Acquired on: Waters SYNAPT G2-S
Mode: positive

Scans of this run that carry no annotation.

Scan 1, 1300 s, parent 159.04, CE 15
strong (>30%): 117.00 101.00 131.04 137.07
medium (5-30%): 113.01

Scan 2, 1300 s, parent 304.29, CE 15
strong (>30%): 304.29 212.23 91.05 212.24
medium (5-30%): 304.30 215.85 224.51 213.24 276.12 216.21 192.97 266.99 121.21 147.63

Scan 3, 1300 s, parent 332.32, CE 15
strong (>30%): 332.32 240.26
medium (5-30%): 91.05 241.27
weak (<5%): 92.06 219.01 135.01 276.51 128.85 162.99 227.01 227.81 136.97 61.40

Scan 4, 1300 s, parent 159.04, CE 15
strong (>30%): 119.01 62.99 103.02 102.05 81.07

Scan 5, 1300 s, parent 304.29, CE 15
strong (>30%): 304.29
medium (5-30%): 212.23 212.23 91.05 65.04 208.99 251.50 58.07 230.24 253.18
weak (<5%): 213.08

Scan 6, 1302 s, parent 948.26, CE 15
strong (>30%): 556.95 858.20 405.37 441.86 646.29 871.20 428.30 856.36 306.30 574.97 135.56 776.68 862.42 613.16

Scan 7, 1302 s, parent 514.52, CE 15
strong (>30%): 514.52 422.46
medium (5-30%): 423.47 240.26 91.05 462.43 338.62 435.15 286.35 444.11 423.45
weak (<5%): 227.79 422.95 462.53

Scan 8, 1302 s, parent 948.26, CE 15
strong (>30%): 724.67 433.10 619.00 526.97 948.26 875.37 841.41 112.89 728.60 115.24 947.87 571.38 826.02 402.12

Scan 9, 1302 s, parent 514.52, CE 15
strong (>30%): 514.52 422.46
medium (5-30%): 240.26 423.46 241.27 422.46 240.27 423.47 126.71 242.27 445.30 242.57
weak (<5%): 322.56 224.55

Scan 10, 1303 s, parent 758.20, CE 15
strong (>30%): 281.04 341.01
medium (5-30%): 282.05 221.08 758.21 342.01 266.99 415.03 326.96 207.03 429.08 429.07 355.06 283.04

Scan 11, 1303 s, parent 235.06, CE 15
strong (>30%): 163.30 121.35 161.45 208.88 147.04 74.49 216.40 218.00 118.08 121.98 138.95 230.08 149.22 179.81

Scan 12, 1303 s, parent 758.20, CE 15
strong (>30%): 281.04 341.01
medium (5-30%): 221.08 147.06 758.20 415.03 283.04 429.08 326.96 207.03 282.04 504.09 503.09 342.01

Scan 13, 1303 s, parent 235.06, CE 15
strong (>30%): 207.03 229.57 178.75

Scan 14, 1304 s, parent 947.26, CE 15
strong (>30%): 915.32 211.18 521.03 67.93 572.26 251.89 644.76 513.71 389.80 827.52 387.37 445.66 685.82 947.27

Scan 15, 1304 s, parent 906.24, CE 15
strong (>30%): 341.01 355.06 281.04 429.08 207.03 430.08 356.06 342.01 221.08 266.99 73.05
medium (5-30%): 906.23 282.05 415.03

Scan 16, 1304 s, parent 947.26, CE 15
strong (>30%): 65.15 428.09 393.04 625.24 180.62 442.16 843.99 942.89 585.29 356.46 697.73 947.26 221.13 626.57

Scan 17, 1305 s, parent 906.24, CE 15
strong (>30%): 355.06 429.08 341.01 906.23 281.05 221.08 207.03
medium (5-30%): 430.08 431.08 282.05 429.07 73.04 341.01 342.01

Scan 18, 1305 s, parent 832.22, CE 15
strong (>30%): 355.06 281.04 356.06
medium (5-30%): 341.01 207.03 266.99 832.22 147.06 341.01 221.08 282.04 221.08 356.06 429.08

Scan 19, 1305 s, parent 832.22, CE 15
strong (>30%): 355.06 281.04 221.08
medium (5-30%): 341.01 266.99 147.06 357.06 356.06 326.96 207.03 222.08 429.08 342.01 832.23

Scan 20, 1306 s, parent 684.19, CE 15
strong (>30%): 341.01 429.08 355.06 221.08
medium (5-30%): 342.01 430.08 281.04 266.99 207.03 147.06 267.00 431.07 343.01 684.19

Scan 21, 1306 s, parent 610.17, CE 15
strong (>30%): 355.06 266.99 281.04 221.08 356.06
medium (5-30%): 357.06 147.06 400.97 610.17 268.00 73.05 268.99 384.95 326.96

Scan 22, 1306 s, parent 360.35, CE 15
strong (>30%): 360.35
medium (5-30%): 268.29 91.05 269.30 269.31
weak (<5%): 117.03 360.18 238.63 242.95 268.78 360.67 105.04 200.60 73.81

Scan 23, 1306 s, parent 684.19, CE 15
strong (>30%): 341.01 429.08 355.06 207.03 221.08 266.99 281.05
medium (5-30%): 342.01 430.08 356.06 343.01 431.08 147.06 324.98

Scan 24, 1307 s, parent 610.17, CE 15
strong (>30%): 355.06 266.99 281.04 356.06 221.08
medium (5-30%): 147.06 400.97 357.06 401.97 326.96 73.05 267.99 610.17 282.05

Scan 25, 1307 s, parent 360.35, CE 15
strong (>30%): 360.35
medium (5-30%): 268.29 268.30 91.05 269.29
weak (<5%): 119.09 303.14 91.06 136.11 283.33 347.31 252.12 182.95 135.13

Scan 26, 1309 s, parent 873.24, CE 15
strong (>30%): 137.46 193.21 339.52 447.04 159.90 481.78 214.62 452.81 80.72 183.28 331.79 641.78 120.09 213.44

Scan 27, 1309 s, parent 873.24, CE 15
strong (>30%): 436.08 295.53 433.94
medium (5-30%): 773.56 187.21 735.96 337.04 449.04 418.55 553.06 191.29 393.04 421.54 473.54

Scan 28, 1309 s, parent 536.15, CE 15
strong (>30%): 281.04 282.04 326.96
medium (5-30%): 520.76 221.08 283.04 265.01 58.36 282.05 403.25 149.04 73.86 505.69 168.12

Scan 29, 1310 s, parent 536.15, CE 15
strong (>30%): 281.05 283.04
medium (5-30%): 282.04 73.05 265.02 207.03 149.04 326.96 415.03 341.01 147.06 348.25 301.05 148.07

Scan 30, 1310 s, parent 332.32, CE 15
strong (>30%): 332.32 240.26
medium (5-30%): 91.05 241.27
weak (<5%): 122.95 121.18 228.03 131.95 172.28 97.58 140.97 80.52 58.06 65.04

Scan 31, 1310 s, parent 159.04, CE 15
strong (>30%): 71.17 115.02 82.45 85.90 105.03 117.28 118.41 50.83 130.20 103.02

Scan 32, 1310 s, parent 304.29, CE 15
strong (>30%): 304.29 212.23
medium (5-30%): 91.05 213.24 91.06 156.96 138.95 256.95 290.10 203.34 281.27 115.42 233.01 139.95

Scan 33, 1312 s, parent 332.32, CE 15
strong (>30%): 332.32 240.26
medium (5-30%): 91.05 241.27
weak (<5%): 92.06 65.04 288.51 139.95 78.98 287.70 81.07 223.13 58.06 160.87

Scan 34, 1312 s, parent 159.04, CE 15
strong (>30%): 84.00 80.83 96.78 102.01

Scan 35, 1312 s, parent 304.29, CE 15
strong (>30%): 304.30 212.23 91.05 304.29 212.23
medium (5-30%): 222.50 213.24 141.87 212.45 212.30 151.70 214.09
weak (<5%): 213.24

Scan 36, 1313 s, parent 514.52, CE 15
strong (>30%): 514.52 422.47
medium (5-30%): 422.46 240.26 447.25 423.47 71.43 118.43 394.93 337.26 84.77 367.69 299.53 183.79

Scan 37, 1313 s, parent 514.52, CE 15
strong (>30%): 514.52 422.46
medium (5-30%): 240.26 423.47 320.44 62.02 498.20 75.77 423.46 176.40 443.62 226.25 429.35 249.28

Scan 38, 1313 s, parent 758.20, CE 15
strong (>30%): 281.04 341.01
medium (5-30%): 147.06 282.05 326.96 207.03 355.06 221.08 758.21 283.04 429.08 430.08 503.10 342.01

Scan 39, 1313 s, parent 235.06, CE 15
strong (>30%): 200.06 124.64 152.79 166.94 216.59 221.03 87.40 139.55 126.05 195.15 96.73
medium (5-30%): 81.22 121.09 89.20

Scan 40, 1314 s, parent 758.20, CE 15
strong (>30%): 281.04 341.01 221.08
medium (5-30%): 758.20 282.04 147.06 283.04 415.03 207.03 266.99 355.06 416.03 265.01 326.96

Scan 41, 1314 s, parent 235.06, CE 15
strong (>30%): 138.95 157.51 166.95

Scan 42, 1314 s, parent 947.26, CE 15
strong (>30%): 600.03 121.07 150.19 433.00 490.14 570.27 427.84 635.36 86.52 245.09 296.71 414.41 863.42 929.77

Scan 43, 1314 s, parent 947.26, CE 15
strong (>30%): 785.77 914.13 795.77 309.72 398.96 623.15 572.04 339.04 928.27 177.05 404.30 515.06 815.20 569.60

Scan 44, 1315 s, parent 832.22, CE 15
strong (>30%): 355.06 221.08 281.05 356.06
medium (5-30%): 357.06 341.01 832.21 266.99 282.04 326.96 147.06 400.97 207.02 432.79

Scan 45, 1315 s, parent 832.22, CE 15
strong (>30%): 355.06 281.04 221.08 832.22 355.06
medium (5-30%): 356.06 341.01 357.06 267.00 283.04 207.03 266.99 147.06 400.97

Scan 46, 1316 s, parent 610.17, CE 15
strong (>30%): 355.06 221.08 266.99 281.04 356.07
medium (5-30%): 268.00 147.06 357.06 610.17 400.98 326.96 69.28 147.07 73.05

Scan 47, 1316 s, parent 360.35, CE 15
strong (>30%): 360.35 268.29
medium (5-30%): 269.30 91.05 97.36 65.04 299.15
weak (<5%): 65.27 358.46 258.13 227.55 300.93 263.40 336.56

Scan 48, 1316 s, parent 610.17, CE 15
strong (>30%): 355.06 266.99 281.04 221.08 356.06
medium (5-30%): 147.06 357.06 610.17 400.98 282.04 326.96 267.99 73.05 250.96

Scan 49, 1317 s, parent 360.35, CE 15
strong (>30%): 360.35 268.30
medium (5-30%): 91.05 269.30
weak (<5%): 279.13 347.30 326.96 136.11 290.04 92.06 144.10 230.32 341.01 360.73

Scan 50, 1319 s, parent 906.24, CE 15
strong (>30%): 355.06 429.08 341.01 221.08 281.04 356.06 906.23 207.03
medium (5-30%): 342.01 147.06 266.99 657.46 430.08 430.07

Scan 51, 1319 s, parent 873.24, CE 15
strong (>30%): 608.44 763.11 339.04 367.54 446.20 356.83 447.13 618.91 419.55 476.32 719.22 819.68 362.65 709.91

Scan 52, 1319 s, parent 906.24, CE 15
strong (>30%): 281.05 341.01 355.06 429.08 221.08 906.23 430.08 906.25
medium (5-30%): 207.03 266.99 342.01 267.00 357.06 429.09

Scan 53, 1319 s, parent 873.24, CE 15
strong (>30%): 610.61 685.24 310.55 446.04 366.54 392.04 447.05 446.05 365.54 603.31 313.55 419.54 555.12 384.04

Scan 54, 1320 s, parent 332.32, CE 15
strong (>30%): 332.32 240.26
medium (5-30%): 91.05 241.26
weak (<5%): 92.06 299.94 219.04 247.24 138.95 208.40 195.90 219.01 85.32 166.47

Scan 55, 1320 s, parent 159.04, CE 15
strong (>30%): 116.51 103.00 131.92 131.01 123.17 129.53 144.55 129.36 130.33 136.18 116.96 93.39

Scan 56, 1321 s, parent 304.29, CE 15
strong (>30%): 304.29 212.23 91.05
medium (5-30%): 138.94 234.10 92.06 207.11 233.28 205.07 62.25 141.16 177.56 218.27
weak (<5%): 156.57

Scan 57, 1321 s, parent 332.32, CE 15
strong (>30%): 332.32 240.26
medium (5-30%): 91.05 241.27
weak (<5%): 92.06 269.65 201.00 65.04 162.98 261.06 219.01

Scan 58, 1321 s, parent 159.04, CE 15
strong (>30%): 78.00 57.47 109.30 101.00 72.07

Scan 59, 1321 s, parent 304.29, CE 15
strong (>30%): 304.29 212.23 91.05
medium (5-30%): 213.23 212.50 197.13 231.25
weak (<5%): 84.09 131.05 136.11 97.92 271.54 58.06 160.79

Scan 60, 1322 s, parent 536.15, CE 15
strong (>30%): 281.05 147.06
medium (5-30%): 326.96 282.05 374.83 248.98 221.08 503.09 265.01 177.20 311.40 416.21 73.05 274.69
